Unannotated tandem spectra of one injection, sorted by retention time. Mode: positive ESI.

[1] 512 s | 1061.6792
(1061.6775,100) (801.4788,59) (889.5701,57) (729.4543,38) (802.4800,31) (577.3368,30) (641.3653,29) (973.5892,27) (730.4590,26) (890.5663,26) (629.3704,21) (589.3327,18) (561.3351,18) (655.3783,18) (617.3633,17) (871.5568,17) (727.4735,17) (657.3643,17)

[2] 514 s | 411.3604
(159.1185,100) (145.1029,73) (157.1020,71) (173.1348,56) (411.3607,53) (135.1196,53) (175.1126,51) (187.1479,50) (213.1652,45) (393.3512,42) (131.0869,42) (133.1021,38) (201.1656,37) (95.0882,34) (199.1502,33) (147.1168,32) (119.0880,31) (105.0719,30)

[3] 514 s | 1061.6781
(1061.6741,100) (889.5692,65) (577.3356,38) (729.4559,34) (973.5904,27) (801.4822,26) (743.4728,26) (589.3314,25) (603.3489,25) (731.4623,24) (761.4476,22) (377.2268,22) (561.3369,21) (771.5000,21) (417.2218,21) (601.3337,20) (617.3639,19) (843.5240,19)

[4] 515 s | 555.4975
(552.6091,100) (553.6072,95) (296.3300,66) (297.3348,24) (219.1741,16) (535.5983,16) (417.4119,15) (298.3416,13) (109.1053,12) (383.2504,12) (324.3403,11) (298.3066,11) (223.1927,11) (189.1676,10) (268.2879,10) (510.3773,9) (127.1092,8) (173.1144,7)

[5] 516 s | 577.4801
(577.4769,100) (493.4236,12) (107.0863,8) (575.4265,7) (105.0719,6) (109.1052,6) (270.3100,6) (494.4357,5) (239.2392,4) (189.0881,4) (323.2022,4) (357.0535,4) (249.1535,3) (417.3529,3) (441.3198,3) (121.0670,3) (298.3690,3) (295.2202,3)

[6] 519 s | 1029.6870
(1029.6884,100) (941.5974,92) (942.6001,63) (629.3637,50) (853.5096,40) (781.4868,35) (643.3821,28) (783.5005,25) (923.5842,23) (795.5022,22) (701.4654,21) (557.3461,21) (335.2184,21) (683.4427,20) (782.4896,20) (717.4547,20) (613.3701,20) (333.2020,19)

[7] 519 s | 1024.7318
(941.5925,100) (261.2197,94) (629.3655,75) (107.0895,60) (277.2185,60) (243.2107,59) (149.1330,58) (147.1197,57) (135.1211,56) (161.1344,56) (173.1172,56) (335.2184,53) (853.5090,53) (121.0995,52) (781.4973,51) (139.1143,50) (117.0722,49) (109.1037,48)

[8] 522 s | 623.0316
(623.0317,100) (540.0052,92) (477.9884,37) (558.0156,32) (393.9700,22) (475.9936,21) (455.9861,21) (415.9717,13) (413.9768,13) (331.9530,11) (541.0074,11) (351.9600,8) (289.9436,8) (457.9835,6) (478.9883,5) (559.0217,4) (373.9634,4) (287.9474,4)

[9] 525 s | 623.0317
(623.0320,100) (540.0061,99) (477.9884,38) (558.0167,33) (393.9710,21) (475.9931,20) (455.9866,18) (413.9759,13) (415.9722,13) (541.0093,11) (331.9532,10) (351.9583,9) (457.9835,6) (289.9442,6) (125.9938,5) (395.9659,4) (353.9554,4) (291.9372,4)

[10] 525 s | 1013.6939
(1013.6974,100) (925.5964,97) (923.5872,51) (335.2166,51) (926.6025,47) (853.5693,35) (924.5960,34) (1011.6767,34) (797.4940,31) (683.4496,30) (559.4498,30) (701.4604,29) (611.3798,28) (725.4700,28) (741.4662,26) (589.3662,26) (629.3704,25) (605.4570,25)

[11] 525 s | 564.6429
(564.6423,100) (282.2784,3) (312.3691,2) (562.6261,2) (340.3881,2) (284.3301,2) (310.3156,1) (256.3025,1) (135.1189,1) (449.2260,1) (257.3028,1) (109.1004,1) (317.2048,1) (283.2800,1) (393.1657,1) (292.2774,1) (546.5203,1) (504.2321,1)

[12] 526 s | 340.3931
(340.3924,100) (338.3399,8) (298.3136,1) (142.1191,1) (115.0938,1) (200.2316,1) (95.0850,1) (95.0736,1) (114.0970,1) (284.3283,1) (96.0947,1) (184.1693,1) (254.1358,1) (296.3357,1) (213.2034,1) (297.1235,1) (163.1098,1) (107.0878,1)

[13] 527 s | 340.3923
(340.3921,100) (338.3400,21) (102.0931,2) (116.1118,2) (156.1385,1) (117.1091,1) (322.3436,1) (97.1062,1) (97.0739,1) (150.1322,1) (222.1064,1) (115.0767,1)

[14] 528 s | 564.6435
(564.6425,100) (282.2819,2) (562.6330,2) (310.3079,2) (109.1008,1) (133.1058,1) (121.1039,1) (309.3214,1) (562.5863,1) (223.1471,1) (284.3368,1) (312.3635,1) (327.3335,1) (256.3019,1) (134.1138,1) (188.1140,1) (177.0524,1) (317.2107,1)

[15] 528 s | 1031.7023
(943.6149,100) (1031.7041,93) (944.6177,52) (629.3629,25) (783.5065,24) (945.6208,18) (643.3846,17) (699.4505,17) (335.2203,16) (701.4573,13) (715.4410,13) (873.6061,13) (613.3710,13) (797.5182,13) (517.3509,12) (589.3361,12) (769.4908,12) (405.2214,12)

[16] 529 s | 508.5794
(508.5802,100) (356.3909,13) (256.3036,3) (284.3350,3) (357.3954,3) (108.0913,1) (338.3830,1) (254.2919,1) (209.1850,1) (431.3850,1) (196.1428,1) (443.3101,1) (109.1035,1) (203.1520,1) (114.1300,1) (138.0519,1) (251.0948,1) (505.4085,1)

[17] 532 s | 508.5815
(508.5811,100) (356.3871,12) (505.4202,4) (284.3325,4) (256.2943,3) (506.4233,2) (357.3910,2) (254.2839,1) (257.2993,1) (322.3413,1) (140.1517,1) (254.2463,1) (338.3736,1) (137.1367,1) (155.1037,1) (284.2851,1) (320.1366,1) (299.2549,1)

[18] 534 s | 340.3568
(340.3563,100) (102.0938,5) (338.3420,3) (200.2019,2) (144.1382,2) (214.2150,2) (242.2493,1) (116.1077,1) (172.1725,1) (130.1241,1) (186.1887,1) (158.1567,1) (228.2373,1) (338.3789,1) (100.0785,1) (97.1039,1) (177.1669,1) (114.0952,1)

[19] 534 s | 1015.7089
(1015.7064,100) (927.6179,71) (1013.6948,31) (928.6203,30) (925.6105,26) (755.4858,24) (885.5655,24) (699.4509,22) (887.5889,21) (853.6008,21) (715.4724,21) (743.4831,20) (783.5270,20) (781.5045,18) (541.3513,18) (701.4630,18) (773.4861,18) (323.1395,18)

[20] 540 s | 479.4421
(479.4406,100) (328.3582,48) (228.2644,46) (256.3012,30) (265.1749,24) (137.0595,20) (307.1013,18) (364.1760,17) (405.4383,17) (252.0432,17) (405.3371,17) (138.0643,16) (257.2967,16) (310.3440,15) (351.8160,15) (109.0671,14) (149.0973,14)

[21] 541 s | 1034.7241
(1034.7273,100) (903.5876,65) (771.5003,34) (589.3447,33) (904.5826,32) (873.6148,29) (743.4771,25) (603.3617,25) (1031.7023,22) (770.4905,21) (715.4406,21) (701.4628,20) (813.5759,19) (874.6229,19) (587.3480,18) (757.4807,18) (601.3542,17) (629.3774,17)

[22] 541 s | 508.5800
(508.5789,100) (356.3874,27) (357.3849,6) (284.3334,4) (338.3773,3) (506.5652,3) (256.2992,2) (137.1365,1) (222.1907,1) (96.0785,1) (275.1681,1) (185.1346,1) (193.1581,1) (213.1336,1) (243.2906,1) (170.1173,1) (177.0480,1) (122.0990,1)

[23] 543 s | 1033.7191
(1033.7184,100) (903.5891,69) (743.4766,40) (904.5864,39) (757.4822,33) (405.2267,28) (589.3358,28) (265.1368,26) (773.4512,23) (601.3543,22) (769.4818,22) (617.3682,21) (627.3510,20) (874.6047,19) (389.2255,19) (873.6077,18) (729.4496,18) (758.4926,18)

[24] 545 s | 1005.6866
(1005.6896,100) (845.5841,27) (917.5933,19) (757.4995,18) (918.5859,16) (859.5949,15) (163.1124,14) (846.5856,14) (811.5785,13) (685.4685,12) (812.5797,12) (918.6335,12) (279.1612,12) (699.4931,12) (501.3451,11) (349.2074,11) (711.4847,11) (741.4874,11)

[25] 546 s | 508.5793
(508.5801,100) (356.3871,28) (256.3000,3) (284.3317,3) (357.3856,3) (338.3780,3) (340.3898,3) (506.5614,2) (415.4309,2) (285.3358,2) (254.2470,1) (300.3258,1) (207.1840,1) (474.4709,1) (121.1078,1) (505.3943,1) (235.2484,1) (476.4269,1)

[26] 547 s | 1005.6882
(1005.6922,100) (845.5714,53) (685.4758,45) (699.4792,40) (661.4659,23) (846.5936,18) (683.4964,17) (827.5710,17) (700.4789,16) (531.3564,16) (811.5831,15) (687.4681,15) (859.5842,14) (755.5181,14) (826.5941,13) (843.5875,13) (813.5908,13) (703.4634,12)

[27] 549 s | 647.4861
(559.3983,100) (560.4010,34) (335.2542,17) (247.1272,17) (647.4855,17) (335.2139,16) (211.0573,14) (313.2747,13) (391.2488,11) (277.2174,11) (209.1133,10) (407.2728,10) (351.2105,10) (411.3596,9) (373.2320,9) (629.4747,9) (139.0416,8) (335.1822,8)

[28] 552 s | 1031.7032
(771.5027,100) (1031.7053,56) (577.3327,48) (859.6008,47) (729.4633,40) (772.5080,33) (943.6174,32) (641.3704,29) (860.6000,28) (841.5908,24) (629.3637,24) (712.4297,21) (417.2207,19) (944.6142,19) (377.2378,19) (711.4473,19) (195.0957,17) (547.3526,17)

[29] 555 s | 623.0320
(540.0062,100) (623.0323,91) (477.9900,42) (558.0170,36) (475.9938,26) (393.9721,25) (455.9871,20) (413.9764,18) (415.9734,15) (331.9538,15) (541.0076,12) (351.9585,10) (289.9426,8) (457.9830,7) (395.9666,7) (478.9888,6) (353.9554,6) (333.9459,5)

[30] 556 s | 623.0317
(540.0057,100) (623.0322,93) (477.9887,42) (558.0151,33) (475.9922,23) (455.9880,20) (393.9691,19) (415.9719,16) (413.9749,16) (331.9536,16) (541.0097,13) (351.9580,12) (457.9869,8) (289.9440,7) (391.9743,5) (395.9624,5) (353.9553,5) (329.9576,5)

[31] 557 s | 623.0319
(540.0057,100) (623.0323,83) (477.9893,44) (558.0157,35) (393.9684,30) (475.9929,25) (455.9872,22) (331.9529,14) (415.9730,14) (541.0079,13) (351.9590,12) (413.9756,12) (457.9821,8) (289.9418,8) (478.9874,6) (353.9538,6) (291.9369,5) (287.9450,5)

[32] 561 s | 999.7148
(911.6285,100) (999.7164,55) (823.5331,50) (912.6353,50) (781.4893,39) (913.6259,37) (893.6207,37) (629.3589,34) (894.6261,34) (335.2173,32) (445.2512,30) (757.4885,29) (587.3679,28) (627.3858,28) (353.1552,27) (279.1549,26) (824.5413,26) (727.4777,25)

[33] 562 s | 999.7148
(911.6172,100) (781.4812,67) (629.3666,47) (782.4828,42) (912.6265,38) (630.3683,32) (999.7117,31) (823.5310,31) (685.4623,29) (824.5343,28) (913.6282,25) (557.3433,25) (763.4783,23) (669.3945,23) (893.6115,22) (783.5051,21) (729.5000,21) (851.5743,20)

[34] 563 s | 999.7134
(911.6288,100) (629.3666,83) (999.7088,67) (781.4810,67) (685.4587,65) (669.3954,61) (912.6395,52) (851.5616,50) (763.4710,43) (871.5865,42) (717.4625,41) (686.4720,41) (869.5751,41) (700.4455,40) (405.2206,38) (335.2204,36) (699.4538,36) (757.4995,34)

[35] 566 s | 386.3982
(284.3303,100) (300.3242,84) (282.3128,82) (368.3869,29) (285.3367,21) (301.3347,18) (338.3762,13) (97.0715,8) (153.0881,8) (283.3153,6) (125.0854,5) (352.3959,5) (280.2900,5) (176.1231,4) (324.3604,4) (340.3787,4)

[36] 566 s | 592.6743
(592.6738,100) (310.3078,39) (327.3371,8) (311.3187,8) (309.3249,5) (590.6559,4) (284.3282,2) (356.3812,2) (340.3943,2) (176.0733,2) (296.3416,2) (312.3186,1) (309.2742,1) (339.2150,1) (153.0956,1) (590.4487,1) (272.2943,1) (338.3380,1)

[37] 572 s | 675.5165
(587.4322,100) (675.5135,34) (588.4354,26) (223.1331,26) (247.1304,26) (391.2522,23) (303.1560,19) (657.5175,15) (435.3053,15) (559.4382,15) (336.2187,14) (589.4351,14) (335.2168,13) (184.0736,13) (505.3888,13) (341.3026,12) (373.2365,11) (198.0491,11)

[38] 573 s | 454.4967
(300.3254,100) (301.3274,30) (452.5194,29) (282.3197,10) (452.4680,6) (283.3205,5) (302.3267,5) (415.4316,4) (254.2853,3) (135.1157,3) (272.2803,2) (285.3359,2) (107.0894,2) (164.1483,2) (356.3875,2) (121.1041,2) (241.1277,2)

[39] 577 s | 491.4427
(491.4405,100) (489.4374,19) (352.3737,4) (123.0783,4) (489.3427,4) (127.0024,4) (213.1653,3) (333.2240,3)

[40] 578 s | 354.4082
(354.4072,100) (336.3625,3) (181.0868,2) (352.3962,2) (102.0948,1) (310.3310,1) (150.0194,1) (194.0884,1) (209.1210,1) (98.0993,1) (317.9469,1) (179.0784,1) (191.1437,1)

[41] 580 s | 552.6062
(550.5993,100) (552.6062,90) (356.3862,49) (296.3299,48) (297.3332,21) (534.5925,19) (357.3880,18) (267.2690,12) (298.3477,12) (282.3336,11) (492.4509,11) (301.3311,11) (137.0965,10) (282.2872,10) (324.3596,8) (300.2916,7) (271.2685,7) (315.2937,6)

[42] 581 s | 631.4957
(474.3124,100) (530.3752,59) (586.4361,34) (475.3178,32) (531.3781,26) (418.2513,17) (587.4398,14) (419.2555,10) (476.3157,7) (362.1833,6) (532.3789,3) (588.4469,3) (282.1582,2) (342.2222,2) (363.1864,2)

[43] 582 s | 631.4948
(474.3125,100) (530.3746,56) (475.3148,32) (418.2494,27) (586.4390,24) (531.3764,20) (587.4384,12) (362.1861,9) (419.2546,8) (476.3087,4) (306.1237,4) (418.1948,3) (532.3835,3) (363.1913,2) (474.1833,2) (324.2067,2)

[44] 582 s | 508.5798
(508.5797,100) (356.3878,72) (357.3911,9) (338.3742,6) (256.3025,5) (256.2637,3) (284.2999,3) (300.3243,2) (491.4812,2) (356.3307,2) (339.3744,2) (282.3137,2)

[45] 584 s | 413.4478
(394.4387,100) (368.3889,53) (395.4428,49) (353.3934,16) (369.3883,16) (352.3857,12) (295.3048,10) (100.1163,8) (131.0938,7) (255.2610,6) (311.3477,6) (366.3201,6) (147.1206,6) (396.4485,6) (368.3175,5) (109.1045,5) (297.3492,5) (354.4000,5)

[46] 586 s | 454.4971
(300.3253,100) (301.3293,28) (452.5168,27) (282.3185,9) (123.1201,3) (187.0477,3) (284.3400,3) (452.4668,3) (115.9648,2) (302.3414,2) (308.7944,2) (267.1262,2)

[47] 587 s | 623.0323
(540.0059,100) (623.0309,98) (477.9894,45) (558.0157,34) (393.9703,26) (475.9902,22) (455.9858,20) (413.9755,18) (415.9714,17) (331.9509,15) (541.0073,10) (351.9617,8) (289.9420,7) (125.9937,7) (478.9828,6) (349.9635,6) (287.9498,6) (373.9600,6)

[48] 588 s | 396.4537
(396.4545,100) (311.3615,13) (394.4033,8) (328.3569,7) (285.3358,6) (284.3262,6) (263.1232,6) (228.2788,5) (145.1028,5) (256.2998,5) (320.1928,5) (244.2619,5) (148.1261,5) (394.2408,5) (175.1502,4) (233.0237,4) (310.3209,4) (200.2406,4)

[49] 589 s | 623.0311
(540.0054,100) (623.0311,75) (477.9884,41) (558.0174,35) (393.9697,32) (455.9901,23) (475.9941,23) (331.9516,21) (415.9711,19) (351.9608,13) (413.9793,13) (541.0100,12) (289.9417,9) (620.7065,8) (457.9806,7) (395.9656,7) (168.0048,6) (329.9573,6)

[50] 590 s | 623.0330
(623.0336,100) (540.0070,98) (477.9887,37) (558.0150,33) (475.9937,23) (455.9831,21) (393.9686,21) (413.9785,17) (541.0056,16) (415.9724,14) (331.9542,12) (351.9590,9) (269.9339,8) (289.9428,8) (349.9679,8) (620.7022,7) (457.9856,7) (353.9534,6)

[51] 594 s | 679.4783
(547.3952,100) (548.3995,28) (263.1252,19) (207.1001,10) (507.3641,8) (109.1036,7) (227.1258,6) (677.5555,6) (549.4061,5) (477.3537,5) (677.5270,5) (335.1409,5) (139.1143,5) (198.0500,5) (659.5164,4) (121.1045,3) (173.1178,3) (264.1331,3)

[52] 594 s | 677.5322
(547.3966,100) (548.4034,31) (263.1227,18) (549.4088,11) (207.0999,11) (677.5292,10) (383.2407,10) (659.5223,10) (173.1166,8) (109.1056,7) (491.3774,6) (189.1116,6) (661.4612,5) (353.2731,5) (119.0854,4) (125.1038,4) (133.1091,4) (121.1009,4)

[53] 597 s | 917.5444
(534.2239,100) (620.2643,88) (917.5504,70) (533.2220,47) (535.2219,45) (621.2620,41) (589.2507,35) (474.2015,29) (475.2099,16) (901.5370,16) (519.2034,16) (900.5333,16) (529.2184,14) (607.2664,14) (588.2416,14) (501.1853,12) (561.2487,12) (476.2239,12)

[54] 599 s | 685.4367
(685.4344,100) (629.3725,17) (630.3806,15) (573.3103,9) (282.2673,8) (423.2047,7) (629.2430,7) (355.2885,6) (264.2769,6) (385.1659,6) (102.1248,6) (683.5521,6) (121.0913,5) (138.0871,5) (393.3231,5) (553.3339,5) (683.2322,5) (305.1808,5)

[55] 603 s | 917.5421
(589.2418,100) (590.2448,33) (675.2792,23) (530.2174,19) (529.2226,18) (488.1893,13) (917.5374,12) (676.2792,12) (487.2043,9) (239.2349,8) (401.2450,7) (242.1394,6) (261.0677,6) (195.1046,6) (219.1712,6) (519.2117,6) (591.2689,6) (379.1626,5)

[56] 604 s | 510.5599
(356.3893,100) (508.5807,67) (357.3893,24) (338.3799,6) (284.3345,4) (508.4927,3) (256.2995,3) (340.3880,2)

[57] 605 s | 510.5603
(356.3867,100) (508.5795,76) (357.3896,29) (338.3740,13) (508.5216,5) (256.2968,4) (300.3234,3) (284.3251,3) (358.4040,2)

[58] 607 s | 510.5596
(356.3868,100) (508.5793,63) (357.3888,34) (338.3764,13) (284.3322,4) (340.3888,3) (300.3279,3) (358.3937,2) (256.2987,2)

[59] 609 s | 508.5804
(508.5811,100) (356.3878,70) (357.3919,10) (338.3795,10) (256.2982,4) (284.3301,3) (97.1060,2) (300.3212,2) (301.3239,2) (254.2804,2) (338.3375,1) (279.0160,1)

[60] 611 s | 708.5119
(607.3901,100) (551.3269,100) (495.2653,91) (663.4521,51) (552.3313,31) (608.3949,31) (496.2676,22) (664.4583,20) (439.2031,15) (553.3333,8) (609.3947,6) (497.2782,6) (665.4644,5) (440.2091,4) (383.1430,3) (664.3997,3)

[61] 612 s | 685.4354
(685.4354,100)

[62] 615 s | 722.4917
(685.4347,100) (495.2640,53) (551.3270,49) (607.3892,36) (552.3292,16) (663.4521,16) (496.2682,16) (608.3937,14) (439.2014,10) (664.4561,7) (686.4390,4) (553.3364,4) (440.2054,3) (609.3992,3) (497.2705,2)

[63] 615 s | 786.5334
(124.0885,100) (551.3270,25) (607.3893,17) (125.0861,17) (495.2655,14) (663.4552,11) (496.2678,9) (608.3890,8) (123.0950,8) (552.3329,8) (122.0969,4) (664.4588,4) (439.2058,4) (184.0756,3)

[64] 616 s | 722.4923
(685.4338,100) (551.3265,21) (495.2640,20) (607.3916,16) (663.4479,8) (496.2680,7) (552.3287,7) (608.3892,6) (686.4339,5) (439.2017,4) (664.4543,4)

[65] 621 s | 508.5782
(508.5791,100) (356.3894,43) (357.3951,9) (338.3756,5) (256.2990,3) (300.3248,3) (284.3300,2) (151.9850,2) (506.5674,2) (339.3771,1) (198.2179,1) (506.6118,1) (187.0230,1) (240.2369,1) (338.3055,1) (183.0352,1) (284.2284,1) (272.2924,1)

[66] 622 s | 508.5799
(508.5774,100) (356.3874,50) (357.3884,11) (338.3748,5) (284.3332,4) (256.2961,3) (506.5630,2) (356.3300,2) (272.3014,2) (257.3070,1) (339.3785,1) (133.9749,1) (340.3805,1) (282.3230,1) (228.2677,1) (413.8350,1) (226.2178,1) (335.2153,1)

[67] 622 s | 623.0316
(540.0045,100) (623.0380,95) (477.9868,39) (558.0097,36) (475.9920,35) (415.9745,29) (455.9900,25) (620.7066,18) (351.9586,17) (541.0206,17) (333.9456,15) (393.9671,15) (621.4153,13) (331.9587,13) (274.9301,11) (287.9464,11) (457.9834,9) (300.2799,9)

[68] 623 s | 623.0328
(540.0073,100) (623.0302,97) (558.0152,47) (477.9871,45) (475.9937,36) (393.9696,34) (413.9740,25) (415.9696,24) (455.9831,20) (331.9550,18) (351.9646,16) (416.9742,13) (287.9456,13) (541.0092,11) (620.7053,11) (559.5191,11) (186.9675,11) (621.4050,11)

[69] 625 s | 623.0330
(540.0045,100) (623.0323,61) (558.0186,34) (620.6978,26) (393.9719,25) (477.9900,24) (455.9852,22) (331.9496,18) (289.9434,16) (415.9743,15) (475.9849,15) (413.9825,12) (541.0021,11) (269.9335,11) (287.9449,10) (206.9685,9) (125.9952,9) (351.9597,9)

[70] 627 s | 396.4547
(396.4548,100) (189.0104,6) (380.4203,5) (394.4433,5) (290.1058,5) (259.0515,4) (109.1030,4) (163.0030,4) (310.3517,4) (144.1791,4) (272.2154,4) (394.3990,3) (202.1087,3) (271.1223,3)

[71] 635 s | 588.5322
(588.5410,100) (558.0222,18) (559.0218,16) (108.0883,12) (284.3267,12) (346.2177,11) (356.3827,11) (226.9485,10) (480.9732,10) (165.0488,9)

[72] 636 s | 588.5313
(588.5285,100) (197.0799,12) (586.4940,9) (371.2342,8) (531.2112,8) (165.0163,7) (559.0072,7) (571.3254,7) (475.9880,7) (186.1565,7) (544.5496,6) (557.9529,6) (282.1279,6)

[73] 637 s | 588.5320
(588.5309,100) (284.3294,29) (340.3815,24) (384.2202,20) (221.1896,15) (305.2487,15) (319.1151,14) (357.2057,14) (149.0963,13) (427.1953,13) (276.1371,12)

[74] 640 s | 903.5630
(520.2449,100) (606.2852,96) (903.5677,94) (521.2492,42) (607.2921,39) (519.2395,37) (460.2233,29) (492.2538,25) (548.2748,17) (886.5626,17) (635.2875,15) (505.2240,14) (593.2784,14) (575.2654,13) (885.5549,13) (608.2855,10) (493.2554,10) (636.2840,10)

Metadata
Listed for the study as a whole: Trachymyrmex septentrionalis, Trichoderma sp. JKS1884
Acquired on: maXis
Study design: Fungus gardens of the fungus-growing ant Trachymyrmex septentrionalis were treated with Trichoderma sp. JKS1884 or PBS control or left untreated (dry), with or without ants. Fungus garden and ant extracts were sampled at day 0, 2 and 4 to follow metabolite changes during colonization.
Material: fungus garden
Extract: dichloromethane:methanol 2:1
Treatment: Trichoderma sp. JKS1884
Time: day 0
Study: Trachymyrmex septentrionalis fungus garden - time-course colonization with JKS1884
